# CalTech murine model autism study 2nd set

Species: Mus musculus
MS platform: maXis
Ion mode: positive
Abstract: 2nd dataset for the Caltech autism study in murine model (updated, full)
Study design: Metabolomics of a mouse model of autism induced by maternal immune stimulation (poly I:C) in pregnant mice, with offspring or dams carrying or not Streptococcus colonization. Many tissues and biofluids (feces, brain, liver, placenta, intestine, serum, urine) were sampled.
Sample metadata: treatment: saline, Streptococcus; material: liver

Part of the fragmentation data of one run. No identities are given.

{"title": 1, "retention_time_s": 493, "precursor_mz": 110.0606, "mzs": [87.005, 87.046, 88.007, 96.011, 97.009, 98.017, 99.013, 105.014, 107.018, 110.062], "intensities": [7587, 1647, 1765, 3530, 4118, 4470, 4646, 2176, 2705, 9999]}

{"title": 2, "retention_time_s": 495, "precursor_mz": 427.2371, "mzs": [105.075, 283.206, 317.181, 335.191, 336.194, 353.201, 354.203, 371.213, 408.191, 427.239], "intensities": [1131, 1131, 2649, 8539, 1428, 4851, 2113, 1399, 1399, 9999]}

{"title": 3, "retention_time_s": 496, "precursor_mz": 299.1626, "mzs": [85.100, 175.036, 176.047, 184.982, 221.030, 262.750, 269.053, 280.247, 297.185, 299.165], "intensities": [1263, 1003, 1189, 1227, 1152, 1301, 1041, 1263, 1041, 9999]}

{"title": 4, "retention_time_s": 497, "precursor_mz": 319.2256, "mzs": [190.953, 221.118, 227.000, 228.988, 235.194, 245.035, 259.027, 301.231, 317.321, 319.221], "intensities": [1396, 1359, 1546, 1584, 1698, 2717, 1359, 1434, 1736, 9999]}

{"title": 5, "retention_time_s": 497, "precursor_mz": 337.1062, "mzs": [156.089, 221.157, 254.109, 290.894, 293.160, 294.169, 318.870, 335.132, 335.216, 337.105], "intensities": [735, 713, 1002, 668, 891, 757, 757, 668, 2961, 9999]}

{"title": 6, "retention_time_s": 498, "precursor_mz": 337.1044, "mzs": [170.995, 209.120, 229.072, 235.174, 241.074, 294.162, 298.153, 330.130, 335.224, 337.102], "intensities": [1020, 991, 1020, 850, 963, 906, 1020, 906, 1671, 9999]}

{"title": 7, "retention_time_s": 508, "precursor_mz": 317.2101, "mzs": [79.053, 115.037, 133.035, 149.012, 149.059, 175.053, 191.007, 194.108, 245.008, 317.213], "intensities": [1065, 917, 1153, 1272, 1953, 1153, 1213, 947, 1243, 9999]}

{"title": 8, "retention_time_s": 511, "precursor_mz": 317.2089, "mzs": [123.116, 149.062, 180.113, 205.097, 206.977, 213.971, 224.938, 245.011, 259.034, 317.213], "intensities": [882, 1617, 912, 765, 765, 765, 1941, 882, 1265, 9999]}

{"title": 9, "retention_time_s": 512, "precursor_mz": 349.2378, "mzs": [157.980, 172.956, 181.954, 189.135, 201.109, 241.012, 267.999, 306.101, 319.158, 349.235], "intensities": [763, 614, 699, 742, 614, 657, 635, 868, 635, 9999]}

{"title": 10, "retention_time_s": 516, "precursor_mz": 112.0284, "mzs": [88.005, 89.002, 93.021, 97.009, 98.007, 99.019, 100.013, 102.026, 106.012, 112.028], "intensities": [460, 954, 3137, 2585, 632, 1046, 575, 1598, 655, 9999]}

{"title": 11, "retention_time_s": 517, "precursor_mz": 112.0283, "mzs": [84.015, 88.004, 93.020, 97.009, 98.007, 99.019, 106.016, 107.013, 109.017, 112.028], "intensities": [729, 2256, 5102, 3947, 1059, 1843, 3274, 949, 949, 9999]}

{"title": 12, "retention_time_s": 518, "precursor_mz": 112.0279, "mzs": [75.009, 88.004, 93.021, 97.010, 98.007, 99.021, 100.006, 106.018, 109.020, 112.029], "intensities": [1172, 1156, 2514, 2250, 1125, 2827, 984, 2328, 1063, 9999]}

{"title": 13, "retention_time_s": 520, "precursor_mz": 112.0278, "mzs": [84.015, 88.009, 93.021, 97.010, 98.008, 99.021, 106.017, 107.014, 109.020, 112.028], "intensities": [868, 742, 2759, 2269, 1120, 1555, 812, 812, 897, 9999]}

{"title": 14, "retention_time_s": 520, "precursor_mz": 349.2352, "mzs": [152.076, 223.000, 249.020, 278.013, 285.986, 327.192, 328.966, 347.250, 347.704, 349.236], "intensities": [1050, 875, 1020, 1050, 787, 729, 729, 787, 816, 9999]}

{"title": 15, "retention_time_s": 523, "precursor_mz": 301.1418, "mzs": [87.046, 135.076, 187.037, 226.057, 245.078, 254.138, 257.037, 262.110, 294.971, 301.138], "intensities": [1174, 1335, 1133, 1295, 1133, 1174, 1417, 1377, 1377, 9999]}

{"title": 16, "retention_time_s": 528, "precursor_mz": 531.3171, "mzs": [137.046, 169.023, 243.159, 251.090, 298.313, 315.142, 404.221, 529.169, 529.817, 531.312], "intensities": [9999, 962, 806, 738, 1230, 872, 783, 806, 895, 2907]}

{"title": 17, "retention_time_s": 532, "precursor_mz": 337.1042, "mzs": [115.075, 143.089, 149.010, 179.068, 197.969, 217.899, 238.938, 293.703, 335.210, 337.107], "intensities": [1034, 517, 735, 517, 656, 517, 497, 576, 855, 9999]}

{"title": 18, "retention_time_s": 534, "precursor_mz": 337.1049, "mzs": [81.069, 104.023, 200.030, 236.049, 237.165, 276.993, 297.108, 310.099, 335.133, 337.105], "intensities": [930, 1063, 1063, 997, 1096, 964, 1130, 1096, 1262, 9999]}

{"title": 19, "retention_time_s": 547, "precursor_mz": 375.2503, "mzs": [175.134, 184.988, 194.095, 214.102, 272.906, 309.000, 319.085, 331.170, 373.251, 375.251], "intensities": [1137, 1098, 1529, 1255, 1137, 1137, 1216, 1568, 1490, 9999]}

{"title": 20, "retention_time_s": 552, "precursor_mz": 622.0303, "mzs": [245.937, 289.947, 330.944, 393.976, 413.975, 493.139, 508.139, 540.004, 552.169, 622.030], "intensities": [249, 318, 466, 378, 410, 231, 235, 576, 327, 9999]}

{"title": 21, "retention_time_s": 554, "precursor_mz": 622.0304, "mzs": [393.968, 457.989, 475.996, 477.993, 493.135, 494.137, 552.149, 553.142, 620.447, 622.028], "intensities": [371, 397, 455, 429, 444, 329, 752, 334, 340, 9999]}

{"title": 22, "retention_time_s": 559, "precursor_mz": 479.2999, "mzs": [241.947, 257.151, 294.163, 309.218, 334.799, 336.222, 343.223, 426.302, 477.308, 479.296], "intensities": [728, 947, 825, 801, 728, 898, 1068, 825, 2063, 9999]}

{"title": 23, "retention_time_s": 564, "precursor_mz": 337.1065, "mzs": [115.035, 131.006, 157.007, 240.042, 240.902, 264.954, 276.912, 301.155, 322.975, 337.108], "intensities": [1078, 1263, 1115, 1078, 1078, 1078, 1078, 1115, 1263, 9999]}

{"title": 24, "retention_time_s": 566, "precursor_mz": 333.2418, "mzs": [112.028, 155.084, 190.985, 234.196, 261.022, 273.885, 275.905, 298.183, 331.211, 333.241], "intensities": [339, 365, 378, 443, 391, 339, 378, 339, 482, 9999]}

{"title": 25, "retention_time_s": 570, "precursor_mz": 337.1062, "mzs": [127.015, 151.000, 174.137, 204.937, 239.109, 262.991, 310.920, 320.980, 333.903, 337.104], "intensities": [1093, 1040, 720, 773, 826, 853, 880, 1440, 773, 9999]}

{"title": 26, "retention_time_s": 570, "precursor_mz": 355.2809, "mzs": [113.130, 133.108, 191.015, 240.937, 303.061, 313.293, 331.264, 331.301, 337.294, 355.281], "intensities": [815, 554, 620, 652, 571, 669, 652, 1451, 620, 9999]}

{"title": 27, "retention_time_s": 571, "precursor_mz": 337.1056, "mzs": [85.062, 159.985, 180.886, 209.040, 215.939, 266.942, 310.996, 323.118, 335.249, 337.107], "intensities": [675, 736, 777, 613, 818, 1514, 695, 695, 613, 9999]}

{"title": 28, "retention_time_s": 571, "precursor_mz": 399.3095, "mzs": [145.105, 151.112, 293.232, 306.100, 311.232, 322.998, 327.173, 327.655, 397.257, 399.306], "intensities": [2076, 1177, 1280, 1038, 1937, 934, 1038, 1142, 1142, 9999]}

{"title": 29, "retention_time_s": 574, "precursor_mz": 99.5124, "mzs": [88.005, 92.954, 96.014, 97.008, 97.031], "intensities": [5244, 4589, 5737, 9999, 5410]}

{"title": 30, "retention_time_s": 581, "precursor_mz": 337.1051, "mzs": [140.984, 165.057, 170.994, 189.006, 202.950, 294.903, 313.883, 335.147, 335.221, 337.107], "intensities": [1897, 1149, 1063, 1982, 1063, 1494, 1120, 4626, 1695, 9999]}

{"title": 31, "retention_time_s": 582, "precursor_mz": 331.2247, "mzs": [96.060, 149.061, 168.067, 203.165, 239.010, 277.925, 290.135, 329.156, 329.275, 331.222], "intensities": [788, 1345, 626, 696, 719, 859, 673, 905, 742, 9999]}

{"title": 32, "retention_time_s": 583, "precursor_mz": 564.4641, "mzs": [175.110, 209.080, 265.142, 270.281, 271.283, 310.315, 321.203, 546.445, 561.340, 564.462], "intensities": [257, 393, 328, 2590, 311, 322, 984, 295, 530, 9999]}

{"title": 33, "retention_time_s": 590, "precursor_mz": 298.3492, "mzs": [130.125, 166.977, 184.888, 208.069, 230.883, 253.994, 256.266, 258.879, 272.290, 298.352], "intensities": [992, 1587, 1150, 1031, 1230, 1269, 9999, 1150, 1310, 6113]}

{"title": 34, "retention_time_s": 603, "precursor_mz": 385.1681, "mzs": [155.002, 167.002, 169.013, 189.004, 191.036, 211.025, 215.021, 223.020, 237.043, 385.173], "intensities": [3545, 5707, 3134, 8061, 3208, 4814, 5634, 2798, 7050, 9999]}

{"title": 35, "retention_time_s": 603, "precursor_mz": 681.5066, "mzs": [349.237, 350.255, 351.230, 352.239, 353.223, 353.267, 354.233, 354.270, 678.474], "intensities": [442, 367, 3347, 635, 422, 9999, 303, 1465, 417]}

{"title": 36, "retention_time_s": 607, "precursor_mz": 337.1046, "mzs": [104.071, 179.108, 229.901, 244.909, 245.873, 258.892, 294.899, 295.051, 318.327, 337.105], "intensities": [895, 957, 864, 1049, 864, 1111, 1049, 895, 1080, 9999]}

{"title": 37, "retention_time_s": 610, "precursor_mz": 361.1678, "mzs": [155.003, 167.003, 183.035, 185.021, 191.002, 203.023, 223.025, 229.035, 359.180, 361.171], "intensities": [2651, 2209, 1651, 2140, 1605, 2023, 2116, 3069, 1698, 9999]}

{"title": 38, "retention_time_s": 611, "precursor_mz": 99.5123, "mzs": [74.934, 78.998, 87.987, 88.004, 89.002, 97.010, 98.007], "intensities": [1186, 2966, 2627, 2457, 2712, 9999, 1780]}

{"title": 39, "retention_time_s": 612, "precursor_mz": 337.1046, "mzs": [143.000, 155.000, 166.998, 169.010, 174.990, 176.984, 189.005, 201.012, 203.015, 337.104], "intensities": [3016, 1576, 3152, 1685, 1549, 1440, 2636, 1521, 2011, 9999]}

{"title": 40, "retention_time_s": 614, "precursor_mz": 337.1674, "mzs": [167.037, 169.005, 171.029, 176.987, 185.010, 189.005, 225.041, 239.059, 335.158, 337.170], "intensities": [758, 663, 837, 750, 884, 2259, 1114, 884, 640, 9999]}

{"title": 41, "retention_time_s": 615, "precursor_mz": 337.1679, "mzs": [154.999, 166.998, 174.990, 189.007, 191.006, 203.022, 221.082, 294.908, 335.156, 337.167], "intensities": [748, 734, 928, 1731, 1191, 1080, 845, 1510, 1855, 9999]}

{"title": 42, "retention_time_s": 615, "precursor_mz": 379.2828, "mzs": [183.038, 185.013, 193.006, 311.204, 337.173, 339.159, 349.186, 377.266, 377.300, 379.283], "intensities": [343, 850, 370, 384, 1933, 329, 535, 644, 343, 9999]}

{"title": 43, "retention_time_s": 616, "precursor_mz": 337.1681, "mzs": [130.999, 179.014, 181.017, 185.011, 189.006, 190.999, 225.042, 239.057, 335.148, 337.166], "intensities": [1240, 1578, 968, 1120, 2851, 1409, 1765, 1036, 1902, 9999]}

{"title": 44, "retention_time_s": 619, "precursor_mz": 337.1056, "mzs": [133.084, 181.018, 181.051, 189.003, 191.006, 204.019, 239.060, 266.950, 335.163, 337.108], "intensities": [1622, 1886, 2588, 1622, 2106, 1666, 1578, 2544, 2192, 9999]}

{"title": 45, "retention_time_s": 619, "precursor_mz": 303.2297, "mzs": [93.071, 151.941, 157.108, 166.984, 191.089, 202.866, 207.141, 245.114, 285.914, 303.233], "intensities": [1059, 784, 1020, 902, 941, 823, 941, 1137, 1137, 9999]}

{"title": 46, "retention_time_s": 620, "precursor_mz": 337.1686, "mzs": [152.998, 166.998, 174.989, 189.008, 203.021, 225.038, 238.879, 269.086, 319.193, 337.169], "intensities": [2474, 3000, 2683, 3053, 2158, 3315, 3472, 2474, 2315, 9999]}

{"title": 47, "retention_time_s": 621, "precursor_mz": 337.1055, "mzs": [144.003, 159.127, 165.020, 189.004, 197.966, 203.024, 253.049, 266.956, 294.888, 337.102], "intensities": [1041, 1450, 1896, 1636, 1041, 2044, 1003, 1115, 1636, 9999]}

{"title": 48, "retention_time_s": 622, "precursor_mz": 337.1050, "mzs": [218.927, 244.913, 245.060, 269.974, 270.979, 276.933, 278.886, 298.048, 335.143, 337.108], "intensities": [1066, 726, 799, 896, 726, 726, 871, 799, 1041, 9999]}

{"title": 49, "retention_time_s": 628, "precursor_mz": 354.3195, "mzs": [75.027, 77.005, 95.016, 117.076, 147.083, 297.014, 313.294, 331.302, 349.310, 354.318], "intensities": [1836, 1250, 1172, 1445, 1758, 1094, 2187, 5351, 1445, 9999]}

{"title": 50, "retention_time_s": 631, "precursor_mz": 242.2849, "mzs": [85.100, 93.070, 203.048, 204.064, 209.120, 212.900, 219.926, 222.994, 230.876, 242.288], "intensities": [1556, 536, 510, 893, 842, 765, 893, 536, 510, 9999]}

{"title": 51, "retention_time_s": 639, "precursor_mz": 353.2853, "mzs": [75.025, 131.086, 147.087, 292.262, 295.287, 331.218, 331.307, 349.193, 349.316, 351.266], "intensities": [1190, 3332, 1389, 2262, 1349, 1468, 9999, 1865, 1706, 1507]}

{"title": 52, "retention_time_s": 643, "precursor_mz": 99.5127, "mzs": [87.003, 87.996, 97.009], "intensities": [3889, 5556, 9999]}

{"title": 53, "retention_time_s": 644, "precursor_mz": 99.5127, "mzs": [87.096, 88.001, 96.952, 97.011, 98.003], "intensities": [1307, 2386, 1932, 9999, 1648]}

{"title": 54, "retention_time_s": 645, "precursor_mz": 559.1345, "mzs": [99.113, 155.036, 225.056, 249.145, 304.056, 365.813, 373.098, 386.723, 416.750, 559.131], "intensities": [604, 716, 1252, 693, 604, 716, 1029, 604, 671, 9999]}

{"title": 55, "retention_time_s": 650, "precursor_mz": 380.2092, "mzs": [145.017, 189.004, 195.065, 203.021, 338.349, 339.183, 340.181, 341.182, 357.194, 360.188], "intensities": [1561, 1960, 2292, 1295, 1329, 1727, 1661, 2358, 9999, 1329]}

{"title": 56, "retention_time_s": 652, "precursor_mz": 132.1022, "mzs": [86.095, 86.937, 97.007, 110.016, 115.962, 120.027, 121.023, 121.965, 122.019, 127.970], "intensities": [9999, 2117, 1999, 1999, 3941, 1646, 1411, 1294, 1411, 1411]}

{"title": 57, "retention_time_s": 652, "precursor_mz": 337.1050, "mzs": [148.122, 185.015, 195.097, 230.880, 240.163, 294.908, 310.333, 312.911, 321.307, 337.104], "intensities": [1036, 1107, 1535, 893, 1178, 1643, 1535, 893, 1285, 9999]}

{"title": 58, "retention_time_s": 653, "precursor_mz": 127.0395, "mzs": [86.044, 93.020, 116.973, 117.959, 118.975, 119.948, 125.023, 127.037], "intensities": [413, 891, 1609, 304, 565, 456, 761, 9999]}

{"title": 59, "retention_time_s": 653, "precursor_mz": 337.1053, "mzs": [155.181, 203.875, 209.863, 242.962, 272.843, 277.240, 283.939, 308.902, 313.211, 337.103], "intensities": [1003, 1747, 1152, 929, 855, 1152, 1152, 2044, 892, 9999]}

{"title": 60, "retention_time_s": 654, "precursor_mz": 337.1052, "mzs": [159.001, 243.058, 272.892, 294.902, 296.921, 298.783, 301.377, 308.897, 310.074, 337.103], "intensities": [1211, 934, 1107, 1280, 1177, 1211, 1107, 900, 1072, 9999]}

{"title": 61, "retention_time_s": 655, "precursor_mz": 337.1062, "mzs": [97.098, 133.974, 163.140, 189.003, 192.845, 193.134, 234.956, 266.944, 272.846, 337.105], "intensities": [903, 1007, 937, 1284, 729, 695, 798, 903, 660, 9999]}

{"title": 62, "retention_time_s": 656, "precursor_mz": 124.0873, "mzs": [123.055, 123.905, 123.966, 124.038, 124.058, 124.086], "intensities": [9999, 916, 458, 916, 1078, 4016]}

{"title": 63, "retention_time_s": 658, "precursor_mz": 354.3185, "mzs": [85.100, 89.040, 99.082, 113.079, 117.069, 135.085, 296.295, 313.287, 331.305, 354.318], "intensities": [1428, 1476, 1476, 2237, 3667, 1809, 1714, 4809, 7997, 9999]}

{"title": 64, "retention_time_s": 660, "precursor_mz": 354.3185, "mzs": [75.026, 77.004, 95.013, 117.075, 184.070, 265.273, 313.288, 331.305, 349.311, 354.314], "intensities": [2008, 2441, 1575, 2558, 1339, 1260, 2362, 9999, 2047, 6533]}

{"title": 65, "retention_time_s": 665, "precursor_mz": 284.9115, "mzs": [85.096, 165.066, 210.891, 228.236, 233.899, 251.925, 258.892, 268.221, 272.953, 279.910], "intensities": [7197, 4401, 8802, 4401, 7397, 5598, 7397, 4200, 4200, 9999]}

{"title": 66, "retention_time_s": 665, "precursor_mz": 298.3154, "mzs": [256.263, 257.266], "intensities": [9999, 1224]}

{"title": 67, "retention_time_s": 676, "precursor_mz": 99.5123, "mzs": [88.006, 90.000, 97.009], "intensities": [2319, 1666, 9999]}

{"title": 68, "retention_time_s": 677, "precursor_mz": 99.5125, "mzs": [87.999, 88.507, 97.009, 97.507, 99.511], "intensities": [2084, 1979, 9999, 2605, 8959]}

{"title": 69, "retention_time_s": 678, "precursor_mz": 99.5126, "mzs": [88.998, 97.009], "intensities": [2983, 9999]}

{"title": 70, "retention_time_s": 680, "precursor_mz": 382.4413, "mzs": [107.071, 116.986, 195.207, 214.249, 228.883, 244.810, 247.858, 338.341, 380.215, 382.439], "intensities": [689, 618, 546, 522, 499, 950, 594, 475, 831, 9999]}

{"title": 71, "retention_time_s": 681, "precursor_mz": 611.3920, "mzs": [87.042, 197.119, 239.130, 242.864, 341.202, 403.266, 588.915, 608.914, 609.413, 611.388], "intensities": [1455, 354, 325, 325, 488, 383, 411, 756, 1053, 9999]}

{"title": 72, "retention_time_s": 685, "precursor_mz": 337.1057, "mzs": [111.117, 162.904, 170.079, 244.906, 294.906, 311.881, 313.220, 317.129, 335.144, 337.106], "intensities": [1401, 727, 647, 566, 674, 566, 620, 620, 566, 9999]}

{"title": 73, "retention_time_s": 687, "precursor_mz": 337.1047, "mzs": [90.953, 153.051, 238.857, 238.884, 282.904, 294.906, 319.297, 334.281, 335.260, 337.106], "intensities": [848, 1060, 742, 918, 2085, 1802, 1449, 848, 848, 9999]}

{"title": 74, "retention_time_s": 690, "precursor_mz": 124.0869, "mzs": [115.960, 124.088], "intensities": [725, 9999]}

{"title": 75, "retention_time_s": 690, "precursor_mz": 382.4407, "mzs": [81.070, 126.034, 176.991, 178.988, 218.890, 322.206, 322.326, 324.037, 380.309, 382.440], "intensities": [767, 798, 767, 767, 798, 736, 1074, 828, 767, 9999]}

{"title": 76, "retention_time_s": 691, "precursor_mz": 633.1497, "mzs": [87.046, 299.055, 301.063, 357.073, 371.103, 373.099, 374.087, 447.120, 449.128, 633.153], "intensities": [903, 572, 853, 823, 823, 1474, 672, 823, 542, 9999]}

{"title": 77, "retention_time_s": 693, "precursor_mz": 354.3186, "mzs": [77.005, 117.076, 146.107, 312.336, 313.299, 314.288, 331.305, 332.300, 333.303, 354.323], "intensities": [1451, 1009, 947, 1167, 2176, 1167, 9999, 2680, 1199, 8012]}

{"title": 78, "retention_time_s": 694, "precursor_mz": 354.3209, "mzs": [131.088, 147.084, 233.193, 253.288, 310.324, 312.330, 313.297, 331.306, 332.305, 354.321], "intensities": [1302, 1103, 706, 729, 861, 905, 3134, 8588, 1390, 9999]}

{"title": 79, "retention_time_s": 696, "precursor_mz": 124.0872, "mzs": [115.965, 124.087], "intensities": [662, 9999]}

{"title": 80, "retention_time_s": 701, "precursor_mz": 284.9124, "mzs": [94.120, 183.885, 215.901, 220.868, 234.937, 243.276, 253.914, 261.891, 280.903, 281.913], "intensities": [8262, 9132, 8478, 9999, 6524, 6087, 6308, 9353, 7828, 6741]}

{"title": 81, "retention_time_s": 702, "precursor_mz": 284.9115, "mzs": [94.043, 220.875, 224.254, 233.905, 238.877, 251.909, 261.899, 279.906, 283.086, 283.260], "intensities": [3595, 4267, 3258, 5951, 5281, 3706, 9999, 3706, 3033, 2920]}

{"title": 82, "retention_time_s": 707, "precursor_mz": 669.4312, "mzs": [87.043, 175.134, 184.891, 261.172, 646.424, 666.785, 666.949, 667.112, 667.455, 669.433], "intensities": [960, 339, 210, 344, 370, 424, 1188, 362, 1116, 9999]}

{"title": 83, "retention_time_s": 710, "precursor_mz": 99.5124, "mzs": [88.004, 91.008, 97.010, 98.008], "intensities": [9999, 3510, 1277, 2553]}

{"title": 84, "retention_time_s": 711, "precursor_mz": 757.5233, "mzs": [87.042, 175.126, 184.075, 185.081, 354.247, 670.409, 741.983, 755.045, 755.548, 757.519], "intensities": [246, 349, 3029, 211, 211, 202, 211, 1446, 576, 9999]}

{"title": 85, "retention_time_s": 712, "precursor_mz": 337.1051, "mzs": [114.092, 118.966, 142.124, 240.891, 242.859, 265.251, 282.286, 294.899, 308.897, 337.105], "intensities": [882, 845, 919, 992, 882, 882, 956, 1066, 1213, 9999]}

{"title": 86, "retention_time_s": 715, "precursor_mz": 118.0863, "mzs": [76.931, 118.086], "intensities": [292, 9999]}

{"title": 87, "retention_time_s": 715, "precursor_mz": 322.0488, "mzs": [97.098, 149.138, 213.015, 231.004, 245.998, 260.012, 284.295, 290.020, 308.025, 322.050], "intensities": [603, 862, 862, 690, 905, 1013, 9999, 1142, 2328, 2607]}

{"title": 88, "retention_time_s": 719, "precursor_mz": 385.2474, "mzs": [80.946, 170.168, 260.884, 273.123, 338.341, 361.823, 370.210, 383.276, 383.344, 385.247], "intensities": [1323, 1250, 1213, 2315, 1985, 1544, 1250, 3933, 1875, 9999]}

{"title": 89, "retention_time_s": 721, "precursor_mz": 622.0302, "mzs": [225.935, 245.935, 393.967, 540.007, 558.022, 618.409, 618.920, 619.364, 620.372, 622.029], "intensities": [343, 372, 523, 959, 355, 529, 320, 1483, 384, 9999]}

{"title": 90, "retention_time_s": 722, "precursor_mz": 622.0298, "mzs": [288.931, 289.938, 477.985, 540.004, 558.031, 618.406, 618.879, 618.915, 619.364, 622.031], "intensities": [322, 413, 622, 832, 377, 657, 315, 615, 1350, 9999]}

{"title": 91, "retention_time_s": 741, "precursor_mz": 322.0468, "mzs": [137.005, 229.005, 230.870, 246.030, 249.897, 260.021, 278.013, 299.891, 308.038, 322.046], "intensities": [792, 720, 792, 828, 756, 1655, 2337, 1187, 2734, 9999]}

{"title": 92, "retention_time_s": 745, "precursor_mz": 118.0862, "mzs": [76.932, 118.086], "intensities": [298, 9999]}

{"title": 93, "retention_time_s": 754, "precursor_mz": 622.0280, "mzs": [137.008, 184.892, 233.181, 245.939, 475.998, 540.005, 558.022, 619.370, 620.373, 622.029], "intensities": [365, 453, 353, 388, 335, 447, 365, 2429, 535, 9999]}

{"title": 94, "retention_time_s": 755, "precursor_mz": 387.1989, "mzs": [80.947, 119.976, 184.897, 224.215, 238.191, 320.954, 339.343, 341.194, 385.243, 387.199], "intensities": [1157, 1666, 1224, 1088, 884, 986, 1293, 1224, 1803, 9999]}

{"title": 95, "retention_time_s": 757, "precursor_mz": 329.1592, "mzs": [116.964, 184.887, 191.052, 201.098, 212.881, 240.880, 255.127, 279.197, 281.902, 329.162], "intensities": [1501, 1186, 1423, 1186, 1581, 1501, 1225, 1462, 2885, 9999]}

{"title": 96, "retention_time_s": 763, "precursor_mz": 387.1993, "mzs": [83.084, 134.954, 269.168, 341.216, 343.981, 371.223, 385.222, 385.254, 385.293, 387.199], "intensities": [1391, 1355, 989, 1172, 1245, 1428, 1941, 3405, 4614, 9999]}

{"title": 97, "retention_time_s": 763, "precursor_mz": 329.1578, "mzs": [95.083, 124.091, 152.064, 158.965, 162.912, 236.920, 248.207, 327.144, 327.166, 329.161], "intensities": [1694, 1356, 1398, 1737, 2627, 1313, 1271, 1440, 1694, 9999]}

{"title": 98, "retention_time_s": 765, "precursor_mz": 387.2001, "mzs": [80.941, 141.902, 241.982, 299.120, 341.199, 342.195, 345.805, 349.145, 385.254, 387.198], "intensities": [790, 1003, 760, 729, 1946, 1338, 821, 760, 6230, 9999]}

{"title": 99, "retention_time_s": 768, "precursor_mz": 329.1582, "mzs": [162.903, 200.026, 211.061, 213.081, 230.889, 281.897, 283.142, 287.062, 327.169, 329.157], "intensities": [942, 803, 969, 1468, 1274, 942, 914, 859, 942, 9999]}

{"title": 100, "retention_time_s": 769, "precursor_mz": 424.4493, "mzs": [90.977, 117.956, 143.959, 172.173, 175.140, 200.169, 224.249, 256.260, 379.832, 424.451], "intensities": [271, 271, 325, 704, 271, 262, 289, 271, 307, 9999]}

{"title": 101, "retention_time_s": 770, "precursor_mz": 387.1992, "mzs": [80.947, 117.979, 125.002, 184.889, 188.079, 216.924, 344.291, 385.256, 385.298, 387.199], "intensities": [1589, 723, 751, 809, 809, 809, 693, 4912, 2861, 9999]}

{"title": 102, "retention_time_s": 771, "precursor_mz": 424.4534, "mzs": [80.947, 82.945, 138.907, 172.171, 189.013, 221.137, 302.835, 382.835, 422.758, 424.451], "intensities": [311, 364, 326, 402, 197, 250, 212, 318, 220, 9999]}

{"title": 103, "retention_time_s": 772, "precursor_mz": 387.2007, "mzs": [80.948, 144.049, 182.985, 285.830, 294.259, 312.129, 341.190, 385.256, 385.300, 387.200], "intensities": [934, 786, 884, 762, 958, 860, 860, 1032, 1424, 9999]}

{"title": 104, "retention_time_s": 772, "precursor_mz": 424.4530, "mzs": [190.902, 200.201, 256.262, 281.188, 342.782, 375.001, 399.795, 422.347, 422.417, 424.448], "intensities": [826, 630, 571, 435, 586, 375, 435, 375, 496, 9999]}

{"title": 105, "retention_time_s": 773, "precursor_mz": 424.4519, "mzs": [80.946, 90.978, 175.132, 184.893, 190.900, 198.865, 200.198, 346.214, 422.343, 424.452], "intensities": [1295, 597, 618, 796, 956, 637, 936, 597, 796, 9999]}

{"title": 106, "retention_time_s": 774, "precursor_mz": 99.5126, "mzs": [88.005, 97.007], "intensities": [5751, 9999]}

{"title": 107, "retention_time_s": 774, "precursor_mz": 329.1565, "mzs": [80.947, 90.976, 135.010, 158.966, 197.008, 207.134, 240.892, 263.882, 327.289, 329.161], "intensities": [1284, 1972, 3210, 2568, 1284, 1284, 1284, 2110, 2522, 9999]}

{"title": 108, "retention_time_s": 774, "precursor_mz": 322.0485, "mzs": [118.974, 190.901, 234.957, 260.014, 278.024, 290.027, 300.934, 308.032, 309.049, 322.048], "intensities": [926, 2013, 991, 2076, 1118, 1629, 1470, 6547, 1086, 9999]}

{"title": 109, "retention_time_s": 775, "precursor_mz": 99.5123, "mzs": [79.995, 87.965, 97.010, 98.009], "intensities": [5107, 5746, 9999, 4255]}

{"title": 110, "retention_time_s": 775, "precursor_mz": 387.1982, "mzs": [80.948, 144.945, 220.869, 282.816, 340.902, 349.893, 385.174, 385.253, 385.290, 387.198], "intensities": [1199, 673, 643, 818, 702, 731, 731, 3772, 3100, 9999]}

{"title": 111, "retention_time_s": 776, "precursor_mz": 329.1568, "mzs": [90.974, 120.083, 230.894, 235.898, 263.884, 280.902, 298.102, 324.732, 327.168, 329.158], "intensities": [1301, 1178, 1666, 1097, 2641, 1097, 1097, 1708, 1138, 9999]}

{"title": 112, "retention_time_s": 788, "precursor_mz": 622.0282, "mzs": [207.989, 245.937, 340.370, 413.976, 455.980, 475.999, 540.009, 619.362, 620.373, 622.025], "intensities": [468, 595, 519, 798, 747, 506, 734, 1532, 1417, 9999]}

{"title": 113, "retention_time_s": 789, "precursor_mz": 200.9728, "mzs": [127.965, 132.957, 155.975, 156.989, 159.949, 177.954, 179.978, 182.960, 193.005, 200.974], "intensities": [1071, 1500, 1465, 1999, 2214, 3142, 1107, 3320, 1178, 9999]}

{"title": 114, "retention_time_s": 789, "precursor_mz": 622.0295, "mzs": [184.890, 232.922, 245.940, 389.959, 455.985, 477.992, 540.004, 619.358, 620.367, 622.024], "intensities": [573, 790, 548, 484, 497, 739, 624, 1261, 1452, 9999]}

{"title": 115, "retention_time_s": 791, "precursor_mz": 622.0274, "mzs": [90.980, 145.191, 292.917, 331.956, 344.749, 477.971, 540.005, 619.363, 620.386, 622.028], "intensities": [284, 320, 400, 498, 311, 409, 711, 1378, 347, 9999]}

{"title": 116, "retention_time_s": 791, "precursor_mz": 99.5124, "mzs": [74.936, 83.997, 88.006, 96.987, 97.009, 98.006], "intensities": [3274, 2832, 3982, 2212, 9999, 3098]}

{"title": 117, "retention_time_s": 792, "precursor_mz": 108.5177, "mzs": [97.009, 98.015, 98.949, 100.011], "intensities": [4567, 9999, 2156, 2241]}

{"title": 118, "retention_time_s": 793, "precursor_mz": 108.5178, "mzs": [89.003, 97.012, 97.991, 98.013, 106.012], "intensities": [3056, 6943, 3193, 9999, 3332]}
